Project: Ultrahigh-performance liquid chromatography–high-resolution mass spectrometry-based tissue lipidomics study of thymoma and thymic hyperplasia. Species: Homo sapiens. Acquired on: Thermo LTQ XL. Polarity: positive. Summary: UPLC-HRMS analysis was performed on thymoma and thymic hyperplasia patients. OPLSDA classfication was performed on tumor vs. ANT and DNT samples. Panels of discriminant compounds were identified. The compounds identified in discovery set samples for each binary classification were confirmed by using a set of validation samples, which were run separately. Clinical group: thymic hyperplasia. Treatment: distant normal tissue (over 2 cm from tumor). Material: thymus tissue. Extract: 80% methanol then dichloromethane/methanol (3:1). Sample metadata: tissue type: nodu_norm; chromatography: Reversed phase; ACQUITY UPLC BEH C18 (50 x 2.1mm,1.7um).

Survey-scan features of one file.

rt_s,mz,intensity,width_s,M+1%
625,429.358,8.9e3,9,-
626,174.160,5.0e4,29,-
626,125.986,2.2e4,54,-
626,384.360,1.7e4,47,40
626,804.588,1.4e4,16,-
626,761.607,1.2e4,7,-
626,384.331,9.8e3,6,-
626,427.388,8.4e3,18,-
628,642.514,3.8e4,15,17
628,274.275,2.7e4,29,12
629,772.590,1.8e4,9,-
629,797.642,1.4e4,13,-
629,116.081,8.5e3,7,-
631,422.303,3.7e4,32,-
631,798.620,1.5e4,19,-
631,407.332,2.2e4,27,-
631,774.562,1.9e4,21,57
631,358.368,1.6e4,33,22
631,384.372,7.8e3,21,-
632,384.356,2.3e4,26,-
632,436.342,1.1e4,14,-
632,666.594,1.1e4,16,-
632,429.392,9.6e3,16,-
632,428.336,8.5e3,30,-
633,825.654,2.2e4,19,-
633,704.562,1.5e4,11,64
634,103.123,1.4e4,30,-
634,356.352,1.3e4,42,-
636,824.651,4.7e4,17,-
637,755.579,7.8e4,13,-
637,754.590,1.7e4,10,-
638,566.551,7.8e4,12,36
638,728.616,2.3e4,14,-
638,728.497,2.0e4,5,-
638,732.589,1.8e4,16,49
638,384.337,1.8e4,9,-
638,728.461,1.2e4,17,-
638,764.627,1.1e4,3,-
639,786.675,1.5e4,6,-
639,781.593,1.3e4,8,-
639,812.510,9.0e3,16,-
640,762.634,3.8e4,6,-
640,198.275,2.4e4,8,-
641,756.582,1.3e4,18,-
642,784.583,2.0e4,15,58
642,844.525,1.4e4,16,-
642,338.335,1.2e4,6,-
642,762.550,1.2e4,10,-
642,729.506,1.0e4,12,-
643,750.542,3.7e4,17,49
643,182.142,1.5e4,16,-
643,729.523,9.6e3,17,57
644,758.607,3.8e4,16,-
644,190.653,8.4e3,15,-
644,728.586,8.3e4,16,32
644,728.627,2.7e4,9,34
644,198.278,2.5e4,7,-
644,728.502,2.3e4,13,43
644,728.488,1.7e4,11,59
644,728.467,1.4e4,6,-
644,732.571,1.3e4,11,-
644,728.663,1.2e4,17,-
644,729.626,1.1e4,14,-
645,728.592,6.3e4,8,42
645,762.578,3.7e4,16,51
645,729.541,2.9e4,16,-
645,766.574,2.6e4,23,49
645,384.338,1.7e4,15,-
645,772.639,1.7e4,9,-
645,662.571,1.3e4,13,62
645,189.912,8.6e3,16,-
646,762.566,2.8e4,13,38
646,710.548,1.1e4,8,-
647,759.574,1.7e4,11,-
647,762.665,1.6e4,14,-
647,728.509,1.5e4,10,55
647,762.534,1.2e4,9,-
648,759.695,1.3e4,16,51
649,759.662,5.7e4,12,-
649,728.535,4.7e4,5,-
649,759.594,1.9e4,15,-
649,781.619,1.7e4,16,55
649,804.574,1.2e4,17,-
649,732.554,8.3e3,16,-
649,789.501,8.1e3,9,-
649,763.570,7.9e3,5,-
650,429.353,1.2e4,15,-
650,728.621,1.2e4,5,-
650,789.738,8.7e3,16,-
650,829.598,8.7e3,17,-
651,759.610,3.1e4,14,-
651,788.530,2.0e4,21,-
651,812.598,1.3e4,20,-
651,273.494,1.1e4,29,-
651,788.439,1.0e4,17,-
651,618.581,9.5e3,25,-
652,762.644,3.9e4,9,24
652,811.634,3.5e4,20,-
652,762.569,1.5e4,8,-
652,788.497,1.4e4,6,-
652,790.592,1.2e4,23,-
652,730.585,1.1e4,5,-
652,788.381,9.8e3,14,-
652,881.629,9.4e3,16,-
652,788.298,8.1e3,12,136
653,788.585,8.3e4,15,-
653,788.671,3.6e4,16,54
653,788.686,3.4e4,18,50
653,811.717,3.1e4,9,-
653,788.503,1.7e4,19,83
653,811.740,1.4e4,20,43
653,811.584,9.6e3,11,50
653,918.686,9.1e3,13,67
654,864.645,2.8e4,19,44
654,197.157,2.2e4,21,-
654,790.597,1.3e4,8,-
654,789.723,1.2e4,13,-
654,800.566,1.2e4,33,-
654,789.531,1.1e4,7,-
654,759.575,1.0e4,5,-
654,1171.954,1.0e4,20,-
654,789.745,9.6e3,5,-
654,833.648,2.6e4,17,58
654,789.571,2.3e4,16,-
654,200.144,1.8e4,11,-
654,429.360,1.3e4,12,-
654,788.388,1.1e4,6,167
654,788.407,1.1e4,11,148
654,966.049,1.0e4,26,-
654,849.623,1.0e4,11,-
655,789.648,5.0e4,12,24
655,792.626,2.8e4,16,-
655,789.703,1.3e4,11,-
655,197.408,1.2e4,20,-
655,789.461,9.0e3,12,-
655,786.631,8.0e3,11,-
656,788.651,8.2e4,19,54
656,811.641,3.8e4,13,-
656,798.590,2.6e4,14,-
656,826.570,2.5e4,14,-
656,788.520,2.3e4,19,41
656,202.920,1.2e4,18,-
656,137.046,8.8e3,43,-
656,811.568,8.3e3,13,-
657,788.561,6.1e4,17,-
657,811.606,4.9e4,17,-
657,811.707,3.7e4,22,53
657,788.725,1.9e4,7,-
657,790.540,8.4e3,5,-
658,788.709,2.3e4,16,-
658,789.686,1.8e4,20,-
658,788.746,1.6e4,13,-
658,425.312,1.0e4,16,-
658,788.780,9.7e3,18,-
659,812.635,2.5e4,10,-
659,200.142,2.0e4,7,-
659,788.759,1.9e4,11,-
659,788.488,1.8e4,15,53
659,788.470,1.7e4,15,39
659,788.457,1.2e4,16,-
659,788.847,9.7e3,13,-
659,785.588,8.8e3,30,-
659,785.710,8.6e3,21,-
659,788.370,8.0e3,8,-
660,788.696,2.6e4,22,-
660,785.619,1.9e4,14,-
660,785.700,1.7e4,19,-
660,827.572,1.0e4,15,-
660,755.564,8.7e3,6,-
661,788.548,6.7e4,81,44
661,198.277,2.9e4,18,-
661,785.689,2.6e4,15,-
661,734.605,2.6e4,18,-
661,200.145,1.8e4,35,-
661,759.665,1.1e4,34,-
661,790.658,1.0e4,13,-
661,759.574,9.9e3,24,-
661,725.533,7.9e3,9,-
662,970.717,3.6e4,15,57
662,786.632,1.4e4,12,-
662,789.712,1.1e4,11,-
662,811.585,9.4e3,10,-
662,1172.959,7.9e3,20,-
663,807.634,1.6e4,16,-
663,791.580,1.6e4,13,-
663,717.562,9.3e3,19,-
663,842.590,8.1e3,6,-
664,200.143,1.4e4,6,-
665,785.629,2.7e4,15,-
665,198.275,2.1e4,8,-
665,788.584,4.2e4,15,-
665,786.693,1.3e4,12,-
666,657.485,1.4e4,18,-
666,641.511,1.1e4,27,-
668,664.587,2.0e4,25,-
668,663.574,7.8e3,15,-
669,785.621,2.2e4,13,-
669,716.559,2.1e4,18,-
669,200.147,1.2e4,10,-
669,598.576,1.1e4,12,-
671,644.597,7.2e4,13,39
671,731.581,1.2e4,20,-
671,338.331,1.2e4,12,-
672,841.650,1.3e4,30,-
674,429.415,8.5e3,17,-
674,689.654,7.8e3,13,55
675,384.336,1.4e4,19,-
675,200.141,1.1e4,5,-
675,665.591,8.8e3,24,-
675,151.035,7.9e3,14,-
676,638.572,1.2e4,23,-
677,838.686,1.1e4,29,42
678,728.523,1.4e4,7,-
678,789.577,1.2e4,8,-
678,384.364,1.0e4,5,-
678,728.608,9.9e3,8,-
678,762.632,9.1e3,14,-
680,837.682,2.4e4,35,-
680,759.577,8.7e3,19,-
680,817.575,8.5e3,30,-
682,822.634,2.6e4,21,60
682,840.646,2.5e4,28,-
683,788.700,8.4e3,13,-
685,759.613,9.3e3,25,-
686,811.707,1.4e4,26,-
686,789.580,1.1e4,15,-
686,759.674,8.6e3,24,-
687,811.644,1.0e4,6,-
687,755.597,7.8e3,11,-
688,198.273,1.5e4,11,-
689,565.566,1.9e4,13,40
689,384.357,1.9e4,38,-
690,788.650,3.7e4,16,-
690,811.697,1.9e4,11,-
690,429.396,1.2e4,11,-
690,760.622,8.5e3,8,-
691,429.417,1.0e4,12,-
694,198.276,1.6e4,24,-
694,429.364,8.4e3,6,-
696,788.595,2.8e4,18,-
696,338.334,1.0e4,27,-
696,200.146,1.0e4,11,-
699,716.559,6.1e4,17,42
699,200.143,1.2e4,20,-
699,564.571,1.1e4,14,-
699,429.371,1.1e4,22,-
699,822.598,1.0e4,20,56
699,772.586,7.7e4,17,34
699,789.560,1.4e4,15,-
699,605.528,1.3e4,23,-
700,746.608,2.2e4,10,-
700,605.507,7.9e3,20,-
701,605.520,2.2e4,7,-
701,384.336,1.9e4,23,-
701,811.635,1.5e4,31,-
701,756.634,1.3e4,15,43
701,811.714,9.1e3,23,53
702,384.359,2.1e4,9,-
702,776.616,1.6e4,22,41
705,773.652,2.0e4,18,60
705,746.617,1.1e4,17,-
705,662.571,9.7e3,22,-
705,746.519,8.9e3,9,41
706,746.547,2.0e4,14,-
706,429.375,8.5e3,10,-
707,746.628,1.1e4,8,-
707,790.644,1.0e4,25,-
707,606.518,8.0e3,20,-
708,767.687,2.8e4,93,-
708,238.095,8.4e3,21,-
709,384.338,2.1e4,20,28
709,198.276,1.5e4,9,-
709,788.659,1.3e4,5,-
709,429.394,1.1e4,10,-
709,811.640,8.9e3,13,-
709,384.371,8.4e3,18,-
709,675.675,8.1e3,69,-
709,808.664,8.0e3,18,50
709,746.631,7.8e3,8,-
710,200.146,1.1e4,19,-
713,605.514,1.2e4,17,-
713,429.379,9.3e3,12,-
716,782.650,9.7e3,16,27
717,824.651,2.8e4,21,54
719,198.279,1.3e4,8,-
721,273.254,1.3e4,107,-
722,429.390,9.5e3,29,-
722,788.655,8.7e3,17,-
724,761.653,5.8e4,17,44
726,384.335,1.7e4,18,-
728,230.175,8.2e3,60,-
728,804.588,7.9e3,15,-
729,746.604,7.3e4,23,-
730,848.651,8.7e3,30,51
732,620.452,2.3e4,14,-
732,200.147,9.2e3,10,-
733,758.223,8.4e4,15,64
733,819.593,3.6e4,33,25
733,747.608,2.7e4,24,24
733,605.528,8.1e3,10,49
734,831.695,7.5e4,19,43
734,844.605,5.5e4,27,47
734,621.455,8.3e3,14,-
736,742.574,1.2e4,25,-
738,782.597,6.3e4,15,14
738,776.616,1.3e4,18,-
740,200.144,9.1e3,14,-
741,384.326,8.6e3,18,-
743,431.411,2.9e4,111,-
746,132.102,8.2e4,217,5
746,384.336,1.8e4,24,-
748,802.630,2.2e4,24,-
748,825.682,1.9e4,27,-
753,384.335,2.1e4,6,-
753,429.417,1.9e4,8,20
753,429.396,1.9e4,18,-
753,429.391,1.4e4,6,-
754,803.633,9.9e3,28,35
755,866.661,1.0e4,22,52
755,826.686,1.0e4,25,-
757,384.357,2.1e4,52,-
757,122.096,1.7e4,76,-
757,384.364,8.9e3,44,-
757,799.694,8.0e3,11,-
758,750.627,2.1e4,23,-
758,829.677,7.9e3,14,45
759,384.338,2.0e4,10,-
759,198.274,1.1e4,13,-
760,443.420,8.7e3,54,-
761,802.676,9.7e3,19,-
761,338.329,8.9e3,64,-
763,429.419,1.4e4,21,-
764,850.667,2.8e4,26,48
764,125.986,2.8e4,147,-
771,274.275,3.9e4,116,-
771,663.575,2.8e4,17,-
771,690.602,2.0e4,16,-
772,782.606,4.8e4,15,40
772,617.511,3.9e4,15,33
772,800.653,2.0e4,18,-
773,824.652,3.4e4,24,57
773,799.639,9.4e3,38,-
774,691.606,9.5e3,18,-
775,633.485,2.1e4,15,36
777,798.635,1.7e4,47,-
777,198.275,1.2e4,25,-
783,250.956,3.1e4,120,-
785,643.526,1.5e4,19,41
785,332.331,1.2e4,93,-
786,659.500,1.1e4,19,-
787,666.603,6.6e4,16,32
787,876.683,3.7e4,21,52
787,806.605,2.5e4,19,46
787,704.558,1.0e4,16,-
788,125.107,1.9e4,115,-
788,1134.786,1.3e4,16,70
793,198.276,1.1e4,16,-
793,200.148,9.2e3,7,-
794,782.594,1.5e4,21,-
795,730.546,1.2e4,15,52
800,961.925,2.0e4,17,63
800,429.396,1.8e4,9,-
800,730.608,1.2e4,16,36
800,600.568,9.5e3,14,34
801,826.668,4.4e4,25,-
803,130.159,1.9e4,78,-
804,113.107,3.4e4,106,-
804,111.091,2.4e4,103,-
804,827.670,2.2e4,30,-
804,238.144,2.0e4,130,-
804,384.336,1.7e4,46,-
804,151.035,1.1e4,81,-
805,198.279,1.1e4,14,-
806,304.300,2.2e4,129,-
806,427.389,1.6e4,118,28
806,832.619,1.3e4,14,53
808,436.342,2.9e4,102,26
808,103.123,2.7e4,117,-
809,103.131,3.6e4,122,-
809,104.107,1.7e4,87,-
810,457.436,2.4e4,107,28
810,115.123,2.3e4,69,-
810,664.587,1.7e4,20,50
811,789.671,7.8e3,15,-
812,708.511,1.9e4,122,-
812,384.336,1.6e4,31,-
812,429.416,1.5e4,19,31
813,429.393,1.4e4,7,23
813,198.276,1.1e4,9,-
814,801.656,1.9e4,35,-
817,800.654,3.5e4,36,-
819,630.618,3.3e4,11,40
821,853.686,3.3e4,40,-
823,883.646,4.5e4,15,53
823,426.320,3.0e4,11,44
823,814.642,3.0e4,18,-
823,783.611,2.2e4,17,20
823,813.580,2.1e4,20,-
823,813.868,1.1e4,7,62
823,817.711,8.9e3,5,-
